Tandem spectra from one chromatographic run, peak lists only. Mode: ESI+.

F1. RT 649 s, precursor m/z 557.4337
  (216.9242,999)
  (226.9491,943)
  (555.4388,808)
  (226.9562,780)
  (500.9016,546)
  (554.8623,503)
  (261.2172,439)
  (158.9614,432)
  (491.3975,411)
  (282.3121,404)
  (439.5245,397)
  (109.1010,368)
  (200.9491,361)
  (357.1446,361)
  (489.3745,361)
  (297.1860,354)
  (446.3938,347)
  (402.3405,340)

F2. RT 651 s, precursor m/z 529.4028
  (200.9497,999)
  (226.9495,769)
  (158.9660,578)
  (203.0683,480)
  (463.3728,480)
  (297.9078,348)
  (449.3663,348)
  (197.9721,342)
  (216.1098,342)
  (452.9872,342)
  (327.2193,328)
  (308.9557,322)
  (526.3896,309)
  (369.1869,302)
  (520.0756,302)
  (293.1830,283)
  (473.4083,250)
  (431.3490,243)

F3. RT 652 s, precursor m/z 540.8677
  (200.9515,999)
  (265.9606,410)
  (336.9257,277)
  (404.9156,225)
  (270.9819,219)
  (226.9573,210)
  (507.2883,195)
  (538.5869,143)
  (300.3241,141)
  (538.6284,141)
  (137.1144,128)
  (109.1054,124)
  (151.1104,124)
  (129.9887,119)
  (268.9351,119)
  (366.1759,117)
  (471.3926,113)
  (407.1704,104)

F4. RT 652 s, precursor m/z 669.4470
  (601.4804,999)
  (599.4656,969)
  (226.9511,948)
  (430.9124,483)
  (600.4612,405)
  (362.9195,351)
  (533.4603,351)
  (602.4796,314)
  (265.9599,270)
  (603.5002,250)
  (625.4931,233)
  (531.4385,230)
  (299.1974,219)
  (294.9434,216)
  (516.4601,213)
  (158.9653,206)
  (485.4349,203)
  (530.4294,203)

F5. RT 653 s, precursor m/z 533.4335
  (531.4352,999)
  (226.9488,503)
  (449.3466,485)
  (362.9218,413)
  (476.3344,407)
  (465.3914,359)
  (163.1129,341)
  (447.3740,335)
  (147.0800,329)
  (158.9611,323)
  (200.9538,323)
  (186.1003,317)
  (295.1510,293)
  (435.3329,287)
  (419.3626,263)
  (441.3706,263)
  (531.3807,263)
  (531.5504,263)

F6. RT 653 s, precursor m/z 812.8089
  (150.1283,999)
  (226.9520,844)
  (430.9113,381)
  (676.8749,325)
  (540.9022,312)
  (472.9147,255)
  (810.6238,240)
  (336.9187,205)
  (575.5047,199)
  (215.0651,192)
  (308.1537,189)
  (540.8715,189)
  (609.8805,183)
  (810.5905,183)
  (744.8989,176)
  (610.5013,173)
  (599.4581,167)
  (607.5005,167)

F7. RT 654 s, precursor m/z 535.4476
  (533.4536,999)
  (265.9692,397)
  (158.9653,267)
  (226.9487,250)
  (278.2430,217)
  (269.1356,200)
  (129.9876,194)
  (434.3683,191)
  (197.9756,182)
  (449.3577,167)
  (147.9979,165)
  (419.3445,165)
  (149.1308,159)
  (312.1232,159)
  (516.3344,150)
  (250.1354,147)
  (406.3243,147)
  (412.1337,144)

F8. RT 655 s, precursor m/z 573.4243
  (487.3784,999)
  (501.3904,823)
  (557.4587,383)
  (502.3944,259)
  (471.3817,236)
  (319.2660,209)
  (488.3787,192)
  (461.3602,190)
  (320.2672,171)
  (475.3736,160)
  (148.0512,158)
  (571.4360,153)
  (530.4210,148)
  (205.0538,132)
  (249.1889,132)
  (431.3441,132)
  (444.3422,120)
  (391.2781,118)

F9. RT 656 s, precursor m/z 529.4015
  (527.4091,999)
  (419.3427,808)
  (226.9511,794)
  (417.3484,780)
  (151.1273,767)
  (158.9627,767)
  (393.2080,767)
  (265.9542,753)
  (302.2511,725)
  (157.0436,712)
  (251.2027,712)
  (431.3647,616)
  (420.3542,602)
  (197.9673,589)
  (200.9409,575)
  (495.2039,575)
  (485.4210,548)
  (461.3953,520)

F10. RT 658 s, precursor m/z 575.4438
  (473.3573,999)
  (501.3889,450)
  (487.3719,381)
  (191.1023,321)
  (502.3951,222)
  (474.3615,212)
  (445.3649,199)
  (275.1963,189)
  (557.4523,168)
  (263.1972,155)
  (558.4553,152)
  (515.4040,138)
  (306.2502,134)
  (461.3555,126)
  (431.3446,121)
  (319.2576,119)
  (488.3737,117)
  (249.1810,112)

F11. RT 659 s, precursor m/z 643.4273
  (575.4636,999)
  (576.4677,575)
  (473.3577,329)
  (577.4765,302)
  (557.4490,184)
  (501.3972,175)
  (597.4330,131)
  (581.4434,125)
  (558.4562,118)
  (578.4839,117)
  (474.3660,112)
  (573.4543,111)
  (306.2520,108)
  (201.0886,106)
  (461.3690,102)
  (475.3658,91)
  (175.0721,89)
  (641.4785,88)

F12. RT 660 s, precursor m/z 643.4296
  (575.4598,999)
  (576.4651,501)
  (577.4788,272)
  (473.3568,204)
  (205.1195,173)
  (474.3596,169)
  (362.9254,125)
  (641.5179,123)
  (578.4743,122)
  (226.9474,116)
  (417.3463,99)
  (461.3695,98)
  (431.3426,97)
  (418.3425,96)
  (583.5027,89)
  (391.3504,85)
  (501.3922,85)
  (515.4056,83)

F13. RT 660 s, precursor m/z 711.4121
  (575.4595,999)
  (577.4796,554)
  (576.4662,544)
  (226.9516,339)
  (390.3432,182)
  (578.4698,144)
  (375.3172,127)
  (297.1067,123)
  (200.9516,121)
  (227.0723,119)
  (265.9697,118)
  (441.1317,114)
  (647.5159,114)
  (190.0969,112)
  (233.1644,112)
  (413.8621,112)
  (321.2298,110)
  (462.3645,108)

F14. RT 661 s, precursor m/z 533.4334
  (531.4413,999)
  (226.9473,975)
  (265.1079,500)
  (362.9207,500)
  (235.1446,445)
  (137.0630,429)
  (397.1803,398)
  (158.9615,390)
  (227.9493,390)
  (531.4868,390)
  (531.8487,382)
  (530.4330,375)
  (173.1330,367)
  (419.2372,367)
  (462.8282,367)
  (275.1903,359)
  (95.0450,343)
  (257.2539,343)

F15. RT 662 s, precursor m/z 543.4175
  (200.9516,999)
  (226.9485,508)
  (541.1108,321)
  (541.4097,312)
  (336.8686,276)
  (473.4078,276)
  (201.9579,263)
  (393.3029,254)
  (271.0448,223)
  (276.9348,218)
  (336.9239,218)
  (431.3277,218)
  (290.2525,210)
  (203.0595,205)
  (320.8707,201)
  (503.4177,201)
  (510.4301,201)
  (447.3200,187)

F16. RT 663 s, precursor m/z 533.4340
  (226.9505,999)
  (295.2140,520)
  (531.4446,437)
  (277.2233,368)
  (158.9619,364)
  (419.3615,359)
  (262.9449,341)
  (436.9012,322)
  (473.2827,304)
  (208.1075,281)
  (159.0930,253)
  (267.0560,244)
  (139.1071,239)
  (464.2299,235)
  (197.9816,225)
  (430.9150,221)
  (123.9425,216)
  (531.3448,216)

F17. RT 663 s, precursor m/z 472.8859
  (200.9519,999)
  (226.9476,433)
  (158.9751,212)
  (336.9260,210)
  (339.0752,174)
  (267.1178,169)
  (399.2499,161)
  (270.9861,155)
  (197.9699,142)
  (226.9713,142)
  (336.9676,142)
  (470.2050,139)
  (416.2480,136)
  (129.9854,125)
  (214.9878,120)
  (265.9547,120)
  (338.9359,120)
  (121.0132,117)

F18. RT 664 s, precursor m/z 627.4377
  (559.4692,999)
  (560.4731,430)
  (625.4854,295)
  (226.9528,160)
  (561.4838,133)
  (562.4800,86)
  (559.5677,78)
  (227.9557,75)
  (200.9564,71)
  (179.1072,70)
  (525.3443,67)
  (463.3897,66)
  (306.0208,65)
  (135.0066,63)
  (354.8941,63)
  (458.3739,63)
  (497.4214,60)
  (515.3795,60)

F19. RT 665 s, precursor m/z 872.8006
  (226.9495,999)
  (806.6151,313)
  (566.8964,288)
  (807.6105,224)
  (447.9184,185)
  (179.0300,182)
  (736.4879,176)
  (847.5280,168)
  (853.4538,154)
  (533.4320,151)
  (559.4957,151)
  (270.9697,148)
  (469.9158,148)
  (281.9251,145)
  (430.9105,145)
  (669.9774,145)
  (270.1349,143)
  (295.1490,134)

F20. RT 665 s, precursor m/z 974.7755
  (566.8843,999)
  (430.9170,820)
  (226.9475,709)
  (498.8987,491)
  (634.8780,465)
  (702.8626,384)
  (770.8594,348)
  (362.9280,254)
  (294.9388,244)
  (242.9253,225)
  (431.9195,225)
  (499.9103,208)
  (320.8627,192)
  (296.9354,185)
  (559.4620,182)
  (158.9644,179)
  (323.1519,176)
  (346.0318,176)

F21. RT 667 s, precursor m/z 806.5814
  (226.9489,999)
  (158.9612,415)
  (265.9612,395)
  (401.9300,291)
  (430.9150,257)
  (227.9516,234)
  (470.3795,215)
  (534.4551,200)
  (711.8337,181)
  (536.4615,175)
  (364.1812,169)
  (294.9391,164)
  (197.0464,158)
  (283.0208,158)
  (445.3422,158)
  (535.4630,158)
  (295.1201,155)
  (559.4721,155)

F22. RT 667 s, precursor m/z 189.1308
  (149.1211,999)
  (134.0962,689)
  (159.0998,175)
  (119.0698,172)
  (148.1120,164)
  (158.0947,162)
  (101.9666,156)
  (109.0674,151)
  (108.9075,143)
  (145.0843,135)
  (135.0938,132)
  (144.0816,132)
  (160.1029,127)
  (173.1114,124)
  (94.0770,118)
  (161.1219,73)
  (134.8834,54)

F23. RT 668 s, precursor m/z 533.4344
  (226.9544,999)
  (531.4398,717)
  (277.2169,635)
  (158.9681,576)
  (227.9469,493)
  (127.1138,429)
  (151.1179,417)
  (295.2199,417)
  (443.3605,376)
  (361.2988,364)
  (464.3074,358)
  (147.1129,353)
  (90.9765,347)
  (226.9235,347)
  (135.1293,335)
  (247.2079,329)
  (257.1364,323)
  (131.0815,317)

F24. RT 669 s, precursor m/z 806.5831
  (226.9507,999)
  (362.9247,193)
  (265.9586,184)
  (158.9641,165)
  (535.4808,158)
  (673.4824,138)
  (365.0042,119)
  (566.8908,119)
  (498.9014,116)
  (319.2122,112)
  (559.4836,110)
  (469.2521,105)
  (401.9338,102)
  (243.9262,98)
  (200.9465,96)
  (227.9554,96)
  (536.4462,93)
  (560.4852,93)

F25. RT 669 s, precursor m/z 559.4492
  (557.4572,999)
  (226.9511,598)
  (449.3679,452)
  (218.9268,391)
  (158.9644,302)
  (216.9271,226)
  (447.3900,207)
  (432.3959,204)
  (555.8027,204)
  (361.3218,191)
  (253.1312,185)
  (208.9384,181)
  (334.9727,181)
  (336.2379,181)
  (489.4109,175)
  (357.1473,172)
  (203.1140,169)
  (542.4927,169)

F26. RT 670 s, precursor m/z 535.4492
  (533.4551,999)
  (264.2700,528)
  (129.9877,482)
  (226.9502,441)
  (105.0713,418)
  (197.1119,342)
  (158.9651,315)
  (95.0511,300)
  (277.2278,281)
  (137.0936,262)
  (230.9325,262)
  (151.1155,243)
  (197.9744,239)
  (211.1969,239)
  (267.1915,239)
  (125.0640,228)
  (265.9658,228)
  (188.1221,220)

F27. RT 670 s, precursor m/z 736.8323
  (226.9527,999)
  (430.9156,511)
  (566.8879,251)
  (702.8453,232)
  (431.9208,218)
  (559.4894,179)
  (158.9604,176)
  (404.9052,176)
  (540.9146,176)
  (90.9765,159)
  (150.1214,159)
  (371.2168,159)
  (498.9071,156)
  (294.9512,151)
  (605.5173,151)
  (677.5153,151)
  (515.8729,145)
  (563.4720,142)

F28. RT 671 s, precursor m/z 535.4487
  (265.9535,999)
  (264.2692,985)
  (533.4625,977)
  (226.9495,897)
  (197.9751,702)
  (147.1166,622)
  (141.1281,586)
  (167.1059,521)
  (533.8669,521)
  (109.0699,500)
  (97.0676,492)
  (255.1737,485)
  (267.2000,463)
  (249.2257,456)
  (521.5145,456)
  (249.1817,449)
  (199.1226,434)
  (281.0433,420)

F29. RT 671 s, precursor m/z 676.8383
  (336.9262,999)
  (226.9492,414)
  (404.9107,391)
  (472.8970,360)
  (337.9334,271)
  (200.9545,266)
  (674.5051,225)
  (150.1308,192)
  (642.5392,179)
  (470.9383,174)
  (405.3527,161)
  (542.4284,161)
  (158.9648,158)
  (242.9233,158)
  (250.1503,156)
  (628.4939,153)
  (265.9606,148)
  (447.9094,148)

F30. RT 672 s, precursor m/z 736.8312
  (226.9513,999)
  (430.9129,574)
  (362.9375,360)
  (561.4670,340)
  (397.8811,228)
  (734.5057,217)
  (465.1027,207)
  (300.2328,204)
  (378.9111,200)
  (669.4982,197)
  (394.3124,187)
  (184.1459,184)
  (327.1347,184)
  (498.8976,180)
  (217.1036,177)
  (243.9465,177)
  (294.9287,177)
  (310.9127,177)

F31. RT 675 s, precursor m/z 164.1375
  (135.1031,999)
  (134.0954,846)
  (149.1185,358)
  (164.1402,269)
  (148.1104,248)
  (120.0804,242)
  (122.0942,116)
  (123.0993,96)
  (95.0719,85)
  (121.0902,79)
  (150.1209,78)
  (133.0891,75)
  (106.0656,74)
  (118.0667,71)
  (134.0389,65)
  (136.1029,64)
  (91.0558,54)
  (137.0789,52)

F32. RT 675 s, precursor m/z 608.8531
  (200.9503,999)
  (226.9505,807)
  (158.9659,281)
  (197.9740,255)
  (605.4966,255)
  (489.3958,211)
  (268.9366,207)
  (533.4473,161)
  (576.3871,161)
  (265.9699,159)
  (606.5012,159)
  (543.4776,156)
  (569.5179,151)
  (338.9860,149)
  (176.1149,144)
  (588.5151,144)
  (546.4650,142)
  (193.1196,137)

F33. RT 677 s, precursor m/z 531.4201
  (226.9503,999)
  (158.9629,483)
  (230.9335,301)
  (123.1192,225)
  (307.1873,198)
  (265.9571,175)
  (493.4421,175)
  (463.3370,172)
  (218.9213,162)
  (289.1308,162)
  (483.3704,162)
  (487.4130,155)
  (246.1590,146)
  (415.3579,146)
  (270.3174,139)
  (415.3133,136)
  (197.9782,132)
  (322.0583,132)

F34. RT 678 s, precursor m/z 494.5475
  (226.9464,999)
  (243.9344,746)
  (242.2851,708)
  (143.1278,696)
  (493.0350,658)
  (289.1711,633)
  (158.9619,620)
  (267.0485,620)
  (200.9517,518)
  (489.0571,506)
  (335.1603,481)
  (357.1404,481)
  (173.1299,468)
  (489.5678,468)
  (230.0600,417)
  (490.7310,405)
  (491.3925,316)

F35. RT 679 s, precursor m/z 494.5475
  (158.9608,999)
  (226.9498,957)
  (434.2067,666)
  (181.9555,603)
  (216.9215,562)
  (240.0537,520)
  (395.7869,520)
  (189.0515,510)
  (429.1909,479)
  (363.1365,468)
  (220.9350,447)
  (242.2851,447)
  (492.3711,437)
  (248.9377,427)
  (293.1461,427)
  (408.7873,406)
  (357.1541,395)
  (200.9558,323)

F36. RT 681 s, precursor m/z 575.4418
  (573.4521,999)
  (461.3579,324)
  (419.3683,295)
  (205.1191,236)
  (189.0545,233)
  (445.3652,226)
  (557.4540,213)
  (311.9341,206)
  (417.3298,206)
  (459.3799,193)
  (474.3590,193)
  (447.3468,190)
  (558.4603,190)
  (222.1649,183)
  (249.1863,180)
  (430.3469,180)
  (174.9377,177)
  (347.3055,174)

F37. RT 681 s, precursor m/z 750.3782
  (709.3845,999)
  (711.3821,737)
  (710.3881,711)
  (270.9759,201)
  (158.9656,168)
  (712.3868,168)
  (540.8870,118)
  (748.5953,114)
  (557.4711,108)
  (266.1928,104)
  (546.4740,95)
  (504.3899,92)
  (664.4182,86)
  (265.9673,81)
  (406.9475,81)
  (613.4390,81)
  (226.9475,76)
  (247.1735,76)

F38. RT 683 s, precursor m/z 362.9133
  (158.9651,999)
  (226.9525,452)
  (230.0656,203)
  (90.9799,151)
  (303.2753,131)
  (231.0719,127)
  (240.0544,122)
  (235.1405,100)
  (192.1791,96)
  (232.0713,96)
  (329.2984,96)
  (361.1649,86)
  (346.2206,81)
  (227.0269,79)
  (347.2249,79)
  (360.2313,74)
  (327.1675,72)
  (242.0601,65)

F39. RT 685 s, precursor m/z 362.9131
  (158.9634,999)
  (226.9523,619)
  (90.9766,525)
  (242.0541,306)
  (347.1793,286)
  (189.1448,204)
  (228.9614,192)
  (229.0156,184)
  (240.0633,176)
  (268.3042,172)
  (150.1218,161)
  (173.0789,161)
  (361.2281,145)
  (195.0585,129)
  (230.0641,118)
  (361.1600,106)
  (232.0554,98)
  (361.3681,78)

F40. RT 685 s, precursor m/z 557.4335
  (216.9227,999)
  (226.9512,982)
  (433.3535,982)
  (473.3624,965)
  (158.9582,948)
  (243.1878,948)
  (469.3612,948)
  (447.3813,931)
  (200.9502,898)
  (296.1460,880)
  (420.3525,864)
  (489.3119,864)
  (435.3360,846)
  (298.9197,796)
  (305.1801,796)
  (470.3862,779)
  (243.9487,745)
  (366.8898,745)

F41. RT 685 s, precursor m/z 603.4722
  (226.9519,999)
  (601.4841,569)
  (265.9611,551)
  (158.9631,470)
  (197.9763,306)
  (362.9288,260)
  (129.9912,254)
  (488.4450,235)
  (471.3771,229)
  (473.4059,226)
  (531.4583,220)
  (475.4238,217)
  (445.3840,204)
  (159.9659,186)
  (513.3841,182)
  (557.4427,170)
  (354.9015,164)
  (477.3801,164)

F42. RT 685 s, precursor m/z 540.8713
  (200.9522,999)
  (265.9575,319)
  (226.9540,310)
  (158.9637,270)
  (299.2054,193)
  (129.9869,162)
  (143.0694,159)
  (254.1239,159)
  (216.9247,156)
  (267.9783,153)
  (268.9663,147)
  (189.1256,144)
  (201.9513,144)
  (336.9288,144)
  (153.0179,138)
  (277.3470,138)
  (132.9707,135)
  (202.9953,132)

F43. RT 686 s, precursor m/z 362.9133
  (158.9617,999)
  (226.9527,636)
  (90.9754,419)
  (295.1241,239)
  (230.0568,235)
  (344.2173,235)
  (361.1612,230)
  (161.1172,221)
  (251.1266,184)
  (225.0289,175)
  (232.0538,175)
  (240.0602,175)
  (349.1673,175)
  (119.0896,152)
  (212.0471,152)
  (346.2023,133)

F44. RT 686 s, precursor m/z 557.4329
  (226.9489,999)
  (216.9230,687)
  (158.9604,585)
  (429.3287,449)
  (391.3170,443)
  (336.9264,403)
  (449.3514,397)
  (333.2142,392)
  (200.9507,369)
  (459.3800,358)
  (430.3259,346)
  (221.0403,341)
  (337.0141,324)
  (298.9070,318)
  (406.3342,312)
  (257.1832,307)
  (382.8775,307)
  (121.9121,301)

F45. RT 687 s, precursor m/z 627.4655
  (557.4553,999)
  (558.4538,589)
  (561.5052,487)
  (200.9525,355)
  (625.4777,333)
  (559.4681,323)
  (216.9171,291)
  (226.9490,285)
  (625.3463,269)
  (218.9193,234)
  (354.9065,234)
  (134.0229,230)
  (511.3243,230)
  (217.9415,224)
  (433.3794,202)
  (560.4719,199)
  (599.4707,186)
  (460.8343,183)

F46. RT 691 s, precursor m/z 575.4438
  (123.0061,999)
  (461.3593,714)
  (319.2596,397)
  (361.3019,380)
  (557.4518,285)
  (207.1355,276)
  (221.1497,267)
  (208.1416,229)
  (445.3626,227)
  (221.1141,218)
  (389.2714,215)
  (263.2351,213)
  (306.2606,207)
  (333.2683,207)
  (489.3844,207)
  (446.3647,200)
  (475.3739,198)
  (277.2143,186)

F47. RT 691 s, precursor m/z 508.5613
  (226.9468,999)
  (123.1172,918)
  (164.1068,901)
  (260.8637,885)
  (158.9646,868)
  (237.9911,868)
  (450.9722,868)
  (200.9464,803)
  (150.1209,786)
  (363.1310,737)
  (256.2970,721)
  (369.1401,688)
  (135.0017,672)
  (461.3220,672)
  (254.2715,590)
  (347.1846,540)
  (505.2363,393)

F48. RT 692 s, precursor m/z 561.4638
  (559.4768,999)
  (226.9511,434)
  (158.9634,323)
  (558.4595,284)
  (283.2032,232)
  (499.4076,212)
  (446.3867,206)
  (471.3796,199)
  (445.3655,189)
  (179.1419,186)
  (147.1104,183)
  (265.9547,183)
  (284.9037,183)
  (338.9323,183)
  (243.9385,180)
  (150.9735,173)
  (298.9220,170)
  (177.1338,166)

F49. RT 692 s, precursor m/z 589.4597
  (543.4772,999)
  (226.9542,775)
  (587.4972,591)
  (265.9679,568)
  (434.8860,465)
  (541.4587,448)
  (158.9687,419)
  (587.4590,408)
  (418.3417,379)
  (336.9262,373)
  (544.4832,362)
  (392.9562,350)
  (207.1326,333)
  (298.9195,333)
  (417.3369,322)
  (195.1301,316)
  (281.0004,310)
  (586.4620,287)

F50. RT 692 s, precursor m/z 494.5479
  (270.2986,999)
  (373.2552,902)
  (234.1298,870)
  (313.2100,870)
  (259.0866,822)
  (334.7101,822)
  (492.4450,822)
  (487.5244,757)
  (200.9582,741)
  (391.2734,661)
  (357.1582,612)
  (390.2545,596)
  (226.9461,580)
  (242.0430,500)
  (424.4411,274)
  (158.9576,258)

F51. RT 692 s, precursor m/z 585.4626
  (243.9424,999)
  (158.9648,977)
  (226.9514,851)
  (583.4785,702)
  (543.4706,428)
  (265.9612,392)
  (109.0992,297)
  (227.9528,288)
  (107.9693,275)
  (334.2624,252)
  (495.0320,252)
  (560.4802,252)
  (550.3914,248)
  (106.9460,243)
  (129.9900,243)
  (242.9231,243)
  (583.5450,234)
  (310.9143,220)

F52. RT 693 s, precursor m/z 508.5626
  (226.9498,999)
  (279.1552,715)
  (272.3113,620)
  (109.0992,589)
  (249.9147,557)
  (241.9161,547)
  (244.9809,547)
  (237.1083,515)
  (468.1531,442)
  (470.3432,442)
  (505.3492,421)
  (271.3204,410)
  (475.4543,410)
  (252.9979,357)
  (421.2205,326)
  (323.0959,315)
  (423.2652,315)
  (309.1622,294)

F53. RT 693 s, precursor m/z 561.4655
  (559.4744,999)
  (226.9520,339)
  (559.5469,318)
  (559.3743,294)
  (449.3542,260)
  (117.0708,219)
  (107.9699,216)
  (319.2209,209)
  (491.4635,209)
  (529.4517,198)
  (558.4703,195)
  (559.4042,192)
  (558.4435,185)
  (301.2577,181)
  (218.9170,178)
  (294.9491,178)
  (385.0961,178)
  (450.3758,178)

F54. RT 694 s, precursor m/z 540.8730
  (200.9526,999)
  (226.9522,379)
  (158.9635,286)
  (279.2299,232)
  (129.9918,221)
  (299.2954,187)
  (430.9423,178)
  (135.0038,175)
  (176.0664,167)
  (197.0793,161)
  (404.9710,161)
  (538.5914,161)
  (109.1019,159)
  (280.2385,159)
  (520.8549,153)
  (267.9755,141)
  (523.1693,141)
  (268.9309,136)

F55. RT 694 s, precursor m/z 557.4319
  (226.9522,999)
  (158.9659,605)
  (555.4415,406)
  (335.1673,375)
  (130.9887,369)
  (261.2162,357)
  (555.5950,345)
  (217.9346,339)
  (492.9912,339)
  (200.9501,321)
  (420.3410,321)
  (220.1142,303)
  (491.4238,303)
  (298.9237,297)
  (251.2140,285)
  (292.1938,285)
  (377.2977,285)
  (155.1079,278)

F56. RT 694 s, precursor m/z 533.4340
  (445.3647,999)
  (446.3679,165)
  (226.9503,133)
  (447.3753,86)
  (158.9637,81)
  (375.3296,65)
  (431.3558,52)
  (149.1333,51)
  (179.1093,44)
  (235.1661,44)
  (387.2735,39)
  (459.3857,38)
  (531.3993,35)
  (433.3490,33)
  (515.4350,31)
  (152.0837,30)
  (212.1412,30)
  (248.1410,30)

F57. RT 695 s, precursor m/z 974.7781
  (430.9119,999)
  (226.9511,814)
  (362.9294,667)
  (566.8939,662)
  (634.8714,505)
  (498.8956,500)
  (702.8663,350)
  (294.9414,273)
  (567.8942,216)
  (480.1714,190)
  (953.8283,188)
  (466.5455,180)
  (243.9610,178)
  (420.8836,165)
  (465.2568,165)
  (363.9222,162)
  (431.9218,162)
  (200.9475,144)

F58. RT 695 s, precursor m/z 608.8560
  (336.9295,999)
  (200.9516,788)
  (606.5121,762)
  (226.9504,578)
  (605.5103,578)
  (404.9177,539)
  (270.9771,272)
  (265.9705,246)
  (472.9012,237)
  (498.9023,224)
  (362.9250,208)
  (225.1587,195)
  (249.1421,195)
  (531.4442,195)
  (266.9626,191)
  (430.9784,188)
  (434.3853,185)
  (404.3014,182)

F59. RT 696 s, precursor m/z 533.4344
  (445.3668,999)
  (446.3694,286)
  (226.9553,149)
  (158.9646,128)
  (447.3772,119)
  (515.4520,75)
  (249.1823,67)
  (516.4451,64)
  (376.3257,62)
  (193.1179,60)
  (236.1757,60)
  (247.2101,57)
  (319.2597,57)
  (448.3834,50)
  (459.3762,46)
  (333.2849,45)
  (334.2895,42)
  (320.2669,40)

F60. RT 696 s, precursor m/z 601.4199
  (445.3689,999)
  (226.9510,383)
  (305.2483,355)
  (515.4258,330)
  (446.3695,325)
  (158.9636,304)
  (333.2880,300)
  (205.1192,249)
  (432.3625,237)
  (303.2261,235)
  (319.2652,230)
  (475.3611,225)
  (375.3244,223)
  (306.2592,221)
  (390.3468,218)
  (432.3373,214)
  (533.4556,209)
  (555.4426,207)

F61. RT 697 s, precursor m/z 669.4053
  (226.9521,999)
  (603.4963,760)
  (533.4529,659)
  (445.3659,522)
  (534.4568,433)
  (158.9663,395)
  (433.3590,321)
  (605.5176,302)
  (362.9342,293)
  (376.3414,277)
  (430.9065,267)
  (446.3824,264)
  (447.3673,255)
  (516.7114,245)
  (265.9632,242)
  (306.2570,226)
  (270.9809,223)
  (227.9509,204)

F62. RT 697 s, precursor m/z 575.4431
  (123.0063,999)
  (319.2608,739)
  (305.2469,361)
  (417.3362,333)
  (291.2321,330)
  (306.2548,291)
  (376.3336,291)
  (320.2638,284)
  (193.0855,271)
  (263.2339,260)
  (405.3466,244)
  (221.1565,212)
  (459.3441,210)
  (207.1351,202)
  (333.2817,181)
  (419.3539,181)
  (447.3500,178)
  (193.1220,177)

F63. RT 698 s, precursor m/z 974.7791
  (430.9134,999)
  (634.8784,558)
  (226.9562,367)
  (702.8706,336)
  (158.9626,285)
  (566.8900,244)
  (498.9045,228)
  (362.9349,207)
  (906.8347,193)
  (567.8821,150)
  (576.4798,140)
  (421.3054,135)
  (635.8937,129)
  (352.8999,125)
  (362.8541,125)
  (646.4506,125)
  (770.8549,121)
  (533.4581,119)

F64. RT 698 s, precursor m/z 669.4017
  (226.9524,999)
  (533.4581,513)
  (534.4637,431)
  (445.3707,404)
  (603.5005,383)
  (515.4445,303)
  (431.3513,271)
  (158.9656,244)
  (362.9283,219)
  (319.2465,198)
  (419.3522,180)
  (445.0876,162)
  (446.3770,160)
  (294.9378,157)
  (395.2230,150)
  (306.2527,148)
  (607.4915,148)
  (543.4236,141)

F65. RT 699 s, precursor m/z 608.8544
  (336.9327,999)
  (200.9548,743)
  (226.9525,556)
  (605.5165,528)
  (606.5206,460)
  (270.9764,443)
  (515.8965,303)
  (404.9136,286)
  (401.9430,245)
  (472.9046,211)
  (201.9624,208)
  (227.9580,208)
  (282.3217,205)
  (446.3647,191)
  (158.9696,188)
  (347.2992,188)
  (447.9091,188)
  (606.2753,188)

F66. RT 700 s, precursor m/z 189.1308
  (134.0969,999)
  (149.1199,556)
  (174.1301,321)
  (175.1333,223)
  (97.0901,186)
  (135.1148,186)
  (148.1116,186)
  (160.1177,165)
  (174.1124,162)
  (150.1201,156)
  (172.1202,144)
  (150.1518,134)
  (134.1443,128)
  (161.1115,113)
  (106.9037,107)

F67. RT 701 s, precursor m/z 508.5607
  (226.9554,999)
  (140.0864,601)
  (355.2331,592)
  (158.9639,564)
  (218.9206,536)
  (373.1737,481)
  (106.9510,472)
  (109.1001,472)
  (257.3011,462)
  (243.0337,435)
  (506.4323,426)
  (506.2576,407)
  (470.3342,379)
  (506.2218,379)
  (111.0838,361)
  (430.3818,352)
  (170.9655,342)
  (246.9055,324)

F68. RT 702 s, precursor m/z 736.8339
  (226.9513,999)
  (362.9282,342)
  (603.5132,268)
  (498.9019,183)
  (430.9209,179)
  (702.8604,177)
  (472.9203,126)
  (605.8511,126)
  (339.0358,122)
  (600.4893,115)
  (461.8886,113)
  (604.4824,111)
  (123.0427,109)
  (467.7238,109)
  (536.4426,107)
  (463.8808,105)
  (464.3727,105)
  (227.9602,103)

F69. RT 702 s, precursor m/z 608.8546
  (336.9294,999)
  (200.9506,758)
  (605.5139,445)
  (404.9238,433)
  (226.9524,379)
  (606.5075,362)
  (573.4564,281)
  (265.9699,273)
  (606.5196,238)
  (158.9630,201)
  (515.8781,195)
  (574.4478,190)
  (242.9393,184)
  (390.3184,184)
  (200.9756,172)
  (472.8813,172)
  (270.9738,169)
  (311.0309,169)

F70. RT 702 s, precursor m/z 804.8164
  (226.9508,999)
  (362.9277,319)
  (430.9156,307)
  (158.9639,285)
  (634.8787,174)
  (498.9150,160)
  (336.9305,150)
  (637.9894,146)
  (150.1314,136)
  (247.1950,122)
  (281.0545,120)
  (432.9304,118)
  (702.8596,118)
  (516.4252,116)
  (294.9381,114)
  (606.8950,110)
  (275.2163,106)
  (462.9156,106)

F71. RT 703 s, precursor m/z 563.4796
  (226.9503,999)
  (158.9630,495)
  (561.4796,408)
  (321.2407,64)
  (227.0252,57)
  (560.4785,55)
  (173.0750,53)
  (430.9133,53)
  (90.9749,52)
  (210.0751,48)
  (323.2484,47)
  (216.9221,46)
  (409.1550,46)
  (200.9573,45)
  (265.9655,45)
  (294.9352,45)
  (327.1459,42)
  (328.9013,42)

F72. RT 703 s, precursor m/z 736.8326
  (226.9530,999)
  (430.9134,719)
  (362.9264,601)
  (634.8909,391)
  (498.8979,270)
  (431.9152,240)
  (432.9317,230)
  (183.0997,191)
  (530.4178,191)
  (566.8721,191)
  (200.9529,181)
  (604.4835,181)
  (734.6715,181)
  (734.5715,177)
  (395.8794,164)
  (294.9342,161)
  (158.9619,158)
  (703.8577,158)

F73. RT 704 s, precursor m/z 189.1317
  (134.0962,999)
  (148.1115,399)
  (149.1198,323)
  (150.1192,192)
  (135.0958,179)
  (144.0818,161)
  (174.1124,154)
  (121.0904,146)
  (175.1284,141)
  (133.0775,134)
  (147.0881,134)
  (91.0539,131)
  (106.0645,116)
  (145.0868,111)
  (160.1030,111)
  (118.0818,108)
  (158.0924,108)
  (172.0998,103)

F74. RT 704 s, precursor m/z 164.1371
  (134.0971,999)
  (135.1040,950)
  (149.1178,272)
  (120.0829,224)
  (150.1211,184)
  (148.1136,168)
  (136.1052,125)
  (121.0871,82)
  (122.0926,74)
  (133.1014,69)
  (134.8193,69)
  (108.0832,68)
  (147.0905,65)
  (93.0706,60)
  (162.1194,45)
  (135.8820,34)
  (121.1073,33)

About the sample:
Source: Acropora yongei
Acquired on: maXis
Study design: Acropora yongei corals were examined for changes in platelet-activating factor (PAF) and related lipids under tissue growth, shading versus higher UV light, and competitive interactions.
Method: C18 UPLC, positive ESI, maXis Q-TOF
Material: coral tissue extract
Extract: 70% methanol
Data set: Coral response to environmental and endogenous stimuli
